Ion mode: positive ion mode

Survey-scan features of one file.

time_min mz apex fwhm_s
14.53 442.441 1.3e1 8
14.53 617.572 1.2e1 5
14.54 245.878 3.0e1 9
14.54 468.453 3.0e1 8
14.54 580.576 2.3e1 4
14.54 165.985 1.9e1 5
14.54 540.540 2.2e1 5
14.54 622.615 2.1e1 6
14.54 616.574 1.7e1 4
14.54 649.651 1.3e1 4
14.54 607.592 1.3e1 3
14.55 480.456 3.4e1 9
14.55 183.961 1.5e1 5
14.55 246.880 1.1e1 6
14.56 112.516 3.5e1 30
14.56 447.255 3.3e1 5
14.56 554.563 2.5e1 8
14.56 284.913 2.4e1 5
14.56 546.508 2.0e1 3
14.56 576.547 2.0e1 3
14.56 138.975 1.8e1 11
14.56 462.414 1.2e1 5
14.57 182.963 6.6e1 16
14.57 551.538 1.5e1 9
14.57 456.466 1.4e1 4
14.58 578.565 2.8e1 14
14.58 470.459 2.4e1 6
14.59 505.257 2.2e1 3
14.59 521.482 1.3e1 8
14.59 659.609 1.2e1 4
14.59 497.491 1.2e1 5
14.60 141.980 5.5e1 5
14.60 115.962 2.4e1 3
14.60 484.480 1.9e1 4
14.60 241.886 1.8e1 3
14.60 440.419 1.2e1 10
14.60 438.401 1.1e1 5
14.60 617.603 1.1e1 4
14.60 141.986 4.0e1 9
14.60 256.261 3.6e1 5
14.60 540.547 3.1e1 6
14.60 468.443 2.9e1 3
14.60 606.588 2.4e1 13
14.60 631.590 1.3e1 3
14.61 504.455 2.6e1 10
14.61 602.557 2.2e1 4
14.61 574.533 2.0e1 3
14.61 144.978 2.0e1 7
14.61 507.469 1.2e1 5
14.62 145.955 3.6e1 13
14.62 630.594 2.2e1 4
14.62 101.509 2.1e1 8
14.62 565.559 1.6e1 4
14.62 672.630 1.1e1 9
14.63 634.628 2.0e1 4
14.64 534.504 2.8e1 12
14.64 536.513 2.7e1 14
14.64 590.567 2.4e1 3
14.64 648.633 1.9e1 4
14.64 443.328 1.8e1 4
14.64 591.557 1.5e1 6
14.64 495.467 1.4e1 4
14.64 224.992 1.4e1 4
14.65 550.526 2.7e1 3
14.65 526.537 2.0e1 4
14.65 619.601 1.6e1 7
14.65 623.658 1.5e1 5
14.65 341.261 1.3e1 6
14.65 662.655 1.9e1 3
14.65 521.482 1.9e1 5
14.65 523.487 1.2e1 5
14.66 482.474 3.6e1 12
14.66 505.251 3.4e1 6
14.66 616.586 1.8e1 5
14.66 355.284 1.5e1 4
14.66 584.604 1.3e1 5
14.66 674.653 1.3e1 3
14.67 413.270 2.3e1 6
14.67 638.648 2.2e1 4
14.68 182.961 7.2e1 13
14.68 578.553 3.7e1 5
14.68 532.486 3.1e1 9
14.69 552.547 3.5e1 5
14.69 518.468 2.8e1 6
14.69 630.597 2.2e1 6
14.70 480.452 3.3e1 5
14.70 524.513 3.0e1 9
14.70 618.582 2.7e1 5
14.70 593.569 2.1e1 12
14.70 544.488 1.6e1 6
14.70 138.967 1.3e1 4
14.70 493.453 1.3e1 4
14.70 700.675 1.3e1 5
14.71 506.469 3.6e1 15
14.71 564.544 3.3e1 7
14.71 630.579 2.3e1 6
14.71 549.509 1.7e1 3
14.71 637.633 1.5e1 4
14.71 594.586 3.1e1 7
14.71 115.966 3.1e1 12
